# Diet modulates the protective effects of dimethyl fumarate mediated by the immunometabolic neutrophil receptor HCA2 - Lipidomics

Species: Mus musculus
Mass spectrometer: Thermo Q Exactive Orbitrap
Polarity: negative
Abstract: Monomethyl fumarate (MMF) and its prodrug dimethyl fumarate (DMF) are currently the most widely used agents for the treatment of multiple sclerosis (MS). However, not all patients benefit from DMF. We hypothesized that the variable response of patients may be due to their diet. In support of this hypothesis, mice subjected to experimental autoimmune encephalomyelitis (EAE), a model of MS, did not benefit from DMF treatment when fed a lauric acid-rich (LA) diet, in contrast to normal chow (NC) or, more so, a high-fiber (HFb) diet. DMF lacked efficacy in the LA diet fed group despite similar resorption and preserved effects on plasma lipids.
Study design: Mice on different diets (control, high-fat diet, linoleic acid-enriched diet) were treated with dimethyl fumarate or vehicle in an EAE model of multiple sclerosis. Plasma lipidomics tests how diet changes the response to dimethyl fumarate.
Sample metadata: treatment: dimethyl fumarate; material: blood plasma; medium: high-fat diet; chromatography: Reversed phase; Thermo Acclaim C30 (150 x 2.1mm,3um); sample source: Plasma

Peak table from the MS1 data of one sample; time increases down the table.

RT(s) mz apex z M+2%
1255 1456.026 8.2e4 1 44
1255 351.135 4.8e4 - -
1255 997.860 4.7e4 1 -
1255 519.150 4.0e4 - -
1257 656.886 6.7e5 1 4
1257 956.867 5.6e5 1 -
1257 724.874 4.8e5 1 -
1257 602.914 4.7e5 1 4
1257 534.926 3.6e5 1 -
1257 452.923 3.3e5 - -
1257 670.902 3.1e5 1 -
1257 792.861 2.9e5 1 -
1257 578.869 2.6e5 1 37
1257 646.857 2.3e5 - -
1257 510.881 2.3e5 - -
1257 738.889 2.1e5 - -
1257 860.849 1.8e5 1 -
1257 806.877 1.7e5 - -
1257 384.935 1.6e5 - -
1257 714.845 1.5e5 - -
1257 316.948 1.4e5 - -
1257 565.126 1.2e5 1 -
1257 339.200 1.2e5 - -
1257 605.889 1.1e5 - -
1257 782.832 1.1e5 - -
1257 874.865 1.1e5 - -
1257 537.901 1.0e5 - -
1257 592.885 9.5e4 - -
1257 701.101 9.4e4 1 -
1257 850.820 9.1e4 - -
1257 633.114 9.0e4 - -
1257 946.836 8.7e4 1 -
1257 616.930 8.1e4 - -
1257 660.873 7.6e4 - -
1257 996.823 7.6e4 - -
1257 728.860 7.4e4 - -
1257 698.874 7.4e4 - -
1257 512.878 7.3e4 - -
1257 630.886 7.3e4 - -
1257 673.876 7.1e4 - -
1257 564.937 7.1e4 - -
1257 524.897 6.5e4 - -
1257 752.904 6.2e4 - -
1257 548.942 6.2e4 - -
1257 632.925 6.1e4 - -
1257 769.089 6.1e4 - -
1257 648.855 5.9e4 - -
1257 1010.839 5.8e4 - -
1257 918.807 5.8e4 - -
1257 796.847 5.4e4 - -
1257 741.864 5.3e4 - -
1257 732.460 5.2e4 - -
1257 716.842 5.0e4 - -
1257 837.076 5.0e4 - -
1257 766.861 4.7e4 - -
1257 986.795 4.6e4 - -
1257 864.835 4.6e4 - -
1257 636.829 4.6e4 - -
1257 820.893 4.6e4 - -
1257 784.831 4.5e4 - -
1257 1177.909 4.5e4 1 -
1257 442.894 4.5e4 - -
1257 619.904 4.4e4 - -
1257 496.949 4.3e4 - -
1257 700.912 4.3e4 - -
1257 469.913 4.3e4 - -
1257 568.840 4.1e4 - -
1257 1064.810 4.1e4 - -
1257 551.916 3.9e4 - -
1257 712.890 3.9e4 - -
1257 626.875 3.8e4 - -
1260 1109.922 1.3e5 1 -
1260 1006.881 7.1e4 1 -
1260 994.882 5.2e4 1 -
1260 1083.905 4.8e4 1 -
1263 918.851 8.3e4 - -
1263 944.866 7.6e4 1 -
1268 1123.936 4.7e5 1 28
1268 1191.924 1.1e5 1 27
1268 1259.910 5.2e4 1 -
1268 929.783 3.9e4 1 -
1271 932.866 3.3e5 1 23
1271 958.881 2.7e5 1 -
1271 1097.920 1.5e5 1 25
1271 1418.101 1.3e5 1 51
1274 562.899 4.9e4 - -
1282 946.881 5.6e4 1 29
1282 649.651 5.1e4 1 12
1285 656.886 9.9e4 - -
1285 724.873 7.1e4 - -
1285 1554.150 6.6e4 1 59
1285 497.139 5.6e4 - -
1285 378.153 5.5e4 - -
1285 670.902 5.2e4 - -
1285 429.151 5.1e4 - -
1285 1111.937 5.0e4 1 22
1285 578.869 4.9e4 - -
1285 510.882 3.9e4 - -
1287 1486.164 4.1e5 1 56
1287 960.897 1.5e5 1 28
1299 677.682 4.9e4 1 -
1301 1554.228 1.6e5 1 74
1301 1126.956 7.2e4 1 10
1304 520.911 8.0e5 1 3
1304 602.915 4.3e5 1 -
1304 534.927 3.1e5 1 -
1304 578.870 3.0e5 - -
1304 510.882 2.0e5 - -
1304 325.185 1.8e5 1 -
1304 384.936 1.2e5 - -
1304 592.886 1.0e5 - -
1304 565.127 9.4e4 1 -
1304 378.154 9.0e4 - -
1304 497.139 8.5e4 1 -
1304 315.042 8.2e4 - -
1304 648.855 7.5e4 - -
1304 616.930 7.5e4 - -
1304 633.115 7.2e4 1 -
1304 701.102 6.7e4 - -
1304 684.918 6.7e4 - -
1304 429.151 6.5e4 1 -
1304 512.879 6.5e4 - -
1304 630.887 6.4e4 - -
1304 752.905 5.9e4 - -
1304 524.898 5.5e4 - -
1304 564.938 5.1e4 - -
1304 442.895 5.0e4 - -
1304 636.830 4.5e4 - -
1304 820.893 4.4e4 - -
1304 379.157 4.0e4 - -
1304 986.795 3.9e4 - -
1307 656.887 6.9e5 1 -
1307 724.874 5.4e5 1 -
1307 670.902 3.3e5 1 -
1307 792.862 3.2e5 1 -
1307 646.858 2.7e5 - -
1307 738.890 2.5e5 1 -
1307 714.845 2.1e5 - -
1307 806.877 2.0e5 1 -
1307 860.850 1.9e5 1 -
1307 782.833 1.5e5 - -
1307 874.866 1.4e5 - -
1307 928.837 1.2e5 1 -
1307 316.948 1.2e5 - -
1307 605.889 1.1e5 - -
1307 660.874 1.0e5 - -
1307 580.867 9.6e4 - -
1307 942.853 8.9e4 - -
1307 996.825 8.8e4 - -
1307 850.820 8.8e4 - -
1307 728.861 8.6e4 - -
1307 716.843 7.8e4 - -
1307 918.808 7.4e4 - -
1307 796.849 7.3e4 - -
1307 1064.812 6.5e4 - -
1307 548.942 6.3e4 - -
1307 632.925 6.3e4 - -
1307 864.836 6.1e4 - -
1307 698.874 6.1e4 - -
1307 1010.841 6.0e4 - -
1307 932.824 5.2e4 - -
1307 568.841 5.1e4 - -
1307 704.817 5.0e4 - -
1307 700.913 4.1e4 - -
1307 784.830 3.9e4 - -
1307 704.429 3.8e4 - -
1324 378.154 6.2e4 - -
1327 646.859 3.4e5 1 28
1327 714.847 3.1e5 1 32
1327 578.871 2.9e5 1 35
1327 510.883 2.2e5 1 33
1327 605.890 1.5e5 1 -
1327 673.878 1.3e5 1 -
1327 660.875 1.2e5 - -
1327 592.887 1.1e5 - -
1327 741.866 1.1e5 - -
1327 537.902 1.1e5 - -
1327 565.127 8.4e4 1 -
1327 837.079 8.3e4 1 -
1327 497.140 7.9e4 - -
1327 698.875 7.9e4 - -
1327 633.115 7.9e4 1 -
1327 524.899 7.3e4 - -
1327 630.888 6.9e4 - -
1327 769.091 6.9e4 1 -
1327 701.103 6.9e4 1 -
1327 459.328 6.8e4 - -
1327 755.882 6.0e4 - -
1327 632.926 5.9e4 - -
1327 768.902 5.8e4 - -
1327 700.914 5.4e4 - -
1327 636.830 5.4e4 - -
1327 442.895 5.4e4 - -
1327 619.906 5.3e4 - -
1327 568.842 4.7e4 - -
1327 840.794 4.6e4 - -
1327 970.827 4.6e4 - -
1327 663.850 4.4e4 - -
1327 910.778 4.2e4 - -
1327 594.883 4.1e4 - -
1327 731.836 4.0e4 - -
1327 595.862 3.9e4 - -
1327 570.839 3.9e4 - -
1329 782.834 2.4e5 1 41
1329 850.822 1.9e5 1 -
1329 728.862 1.4e5 - -
1329 796.850 1.3e5 - -
1329 766.863 7.7e4 1 -
1329 809.853 7.7e4 1 -
1329 877.841 6.9e4 - -
1329 905.067 6.6e4 - -
1329 834.850 5.9e4 1 -
1329 704.819 5.7e4 - -
1329 1122.770 5.7e4 - -
1329 730.860 4.9e4 - -
1329 1013.817 4.7e4 - -
1329 826.858 4.6e4 - -
1329 904.879 4.3e4 1 -
1329 798.848 4.1e4 - -
1329 848.867 3.9e4 - -
1329 1041.043 3.9e4 - -
1332 816.556 8.9e4 1 42
1332 826.587 6.3e4 1 -
1332 929.845 6.1e4 - -
1332 1056.781 4.0e4 - -
1335 311.202 5.9e4 - -
1335 772.807 4.5e4 - -
1338 986.797 1.3e5 1 38
1338 864.838 1.2e5 1 -
1338 932.826 1.2e5 1 30
1338 1000.813 8.8e4 1 33
1338 1068.798 6.8e4 1 32
1338 852.820 6.6e4 - -
1338 861.858 6.4e4 - -
1338 945.828 6.0e4 1 -
1338 902.840 5.1e4 1 -
1338 780.880 4.8e4 - -
1338 1092.846 4.8e4 - -
1338 836.890 4.8e4 1 -
1338 875.874 4.8e4 - -
1338 908.783 4.5e4 - -
1338 959.848 4.4e4 - -
1338 687.894 4.4e4 - -
1338 712.892 4.2e4 - -
1338 823.870 4.2e4 - -
1338 690.884 3.9e4 - -
1341 918.810 1.6e5 1 35
1341 1054.783 7.5e4 1 -
1341 973.055 5.1e4 - -
1341 891.858 4.7e4 - -
1341 564.938 4.7e4 - -
1341 916.855 4.4e4 - -
1341 1081.805 4.3e4 - -
1347 844.587 6.9e4 1 42
1347 872.619 5.3e4 1 53
1347 854.618 5.0e4 1 -
1355 1305.116 3.9e4 - -
1365 1333.147 3.8e4 - -
1397 1210.995 3.8e4 - -
1430 1164.959 6.3e4 - -
1430 1249.051 4.5e4 - -
1430 1184.965 4.3e4 - -
1449 998.823 4.3e4 - -
1456 668.367 6.5e4 - -
1456 694.401 6.5e4 1 -
1456 1250.054 5.3e4 - -
1456 1137.930 4.8e4 - -
1456 1277.083 4.7e4 1 -
1456 1154.931 4.6e4 - -
1456 1126.897 4.6e4 1 -
1456 1182.962 4.2e4 - -
1456 667.373 4.1e4 - -
1466 1240.028 4.0e4 - -
1478 1155.933 4.1e4 1 -
1479 1183.965 4.4e4 - -
1488 1221.020 5.7e4 - -
1488 1136.787 5.3e4 - -
1518 772.885 4.0e4 - -
1519 1095.820 4.0e4 - -
1529 1136.927 5.4e4 - -
1550 1192.990 5.4e4 1 -
1551 1165.956 4.7e4 1 -
1568 1108.893 4.0e4 - -
1586 743.492 8.4e4 - -
1586 817.558 4.0e4 - -
1605 1222.021 5.4e4 - -
1605 962.832 4.1e4 - -
1656 807.885 4.5e4 - -
1658 1065.816 4.4e4 - -
1658 697.888 3.9e4 - -
1669 722.431 4.2e4 - -
1677 700.478 9.5e4 - -
1677 734.458 6.4e4 - -
1695 894.844 4.3e4 - -
1732 676.397 3.0e5 1 37
1732 648.366 1.8e5 - -
1732 666.368 8.3e4 - -
1732 696.397 5.4e4 1 -
1754 789.526 4.8e4 - -
1762 640.334 4.0e4 - -
1777 1540.720 3.8e4 - -
1807 1011.844 4.0e4 - -
1820 704.429 2.1e5 - -
1820 816.554 6.7e4 - -
1820 366.906 6.4e4 1 -
1820 694.400 6.1e4 - -
1820 638.821 4.6e4 - -
1826 1065.812 4.3e4 - -
1829 771.523 5.8e4 - -
1871 657.867 6.3e4 - -
1873 826.584 6.7e4 - -
1874 731.882 4.2e4 - -
1891 690.449 6.1e4 - -
1891 502.845 3.8e4 - -
1893 715.460 1.0e5 - -
1893 762.490 4.2e4 - -
1893 662.418 4.0e4 - -
1905 366.869 1.1e5 - -
1914 1065.810 4.1e4 - -
1915 770.520 1.2e5 - -
1917 760.491 1.1e5 - -
1917 798.551 8.9e4 - -
1917 784.572 3.9e4 - -
1918 686.426 2.8e5 - -
1918 672.446 5.5e4 - -
1918 672.412 4.4e4 - -
1923 1472.735 3.9e4 - -
1927 756.504 4.1e4 - -
1928 847.814 5.6e4 - -
1938 827.586 4.1e4 - -
1948 638.337 5.8e4 1 -
1978 650.363 6.3e4 - -
1982 690.414 4.2e4 - -
2003 867.857 3.8e4 - -
2015 742.489 1.7e5 - -
2015 705.431 9.6e4 - -
2015 420.841 8.8e4 - -
2015 649.369 7.6e4 - -
2015 670.732 5.6e4 - -
2015 684.747 3.8e4 - -
2018 901.851 3.9e4 - -
2024 733.463 6.9e4 - -
2038 732.460 1.5e5 - -
2038 761.494 5.4e4 - -
2040 728.509 7.4e4 - -
2051 488.829 4.1e4 - -
2054 1065.812 4.6e4 - -
2061 643.852 7.9e4 - -
2077 557.834 9.0e4 - -
2081 434.857 6.8e4 - -
2081 556.817 3.9e4 - -
2082 779.827 6.7e4 - -
2082 521.892 4.0e4 - -
2103 589.880 4.8e4 - -
2103 793.839 4.1e4 - -
2107 438.099 1.1e5 - -
2107 1165.957 4.8e4 - -
2124 725.853 5.4e4 - -
2139 1204.773 4.5e4 - -
2169 788.522 7.9e4 - -
2171 658.395 1.6e5 1 -
2171 571.850 1.5e5 - -
2171 687.429 1.2e5 1 -
2171 585.866 1.0e5 - -
2171 700.442 7.1e4 - -
2171 553.840 5.2e4 - -
2171 799.555 5.2e4 - -
2171 854.615 5.0e4 - -
2171 756.541 4.7e4 - -
2171 701.481 4.3e4 - -
2172 728.473 5.5e4 - -
2172 679.397 4.7e4 - -
2175 567.856 6.0e4 - -
2191 428.070 6.8e4 - -
2195 714.457 2.0e5 - -
2195 706.426 7.6e4 - -
2195 718.481 4.1e4 - -
2197 352.854 1.5e5 - -
2199 624.804 5.3e4 - -
2199 507.876 4.6e4 - -
2200 711.840 7.3e4 - -
2200 503.882 4.0e4 - -
2201 1024.857 1.0e5 - -
2201 1044.834 7.9e4 - -
2201 827.355 6.9e4 - -
2201 1228.817 4.8e4 - -
2205 602.914 7.7e5 1 -
2205 670.902 7.2e5 1 -
2205 738.889 7.2e5 1 -
2205 996.823 7.1e5 1 11
2205 806.877 6.2e5 1 -
2205 1064.811 5.9e5 1 -
2205 874.864 5.7e5 1 -
2205 452.923 5.2e5 1 -
2205 534.926 5.1e5 1 -
2205 1132.798 4.5e5 1 16
2205 942.852 4.2e5 1 -
2205 1010.840 4.0e5 1 -
2205 1078.827 4.0e5 1 -
2205 1200.786 3.4e5 - -
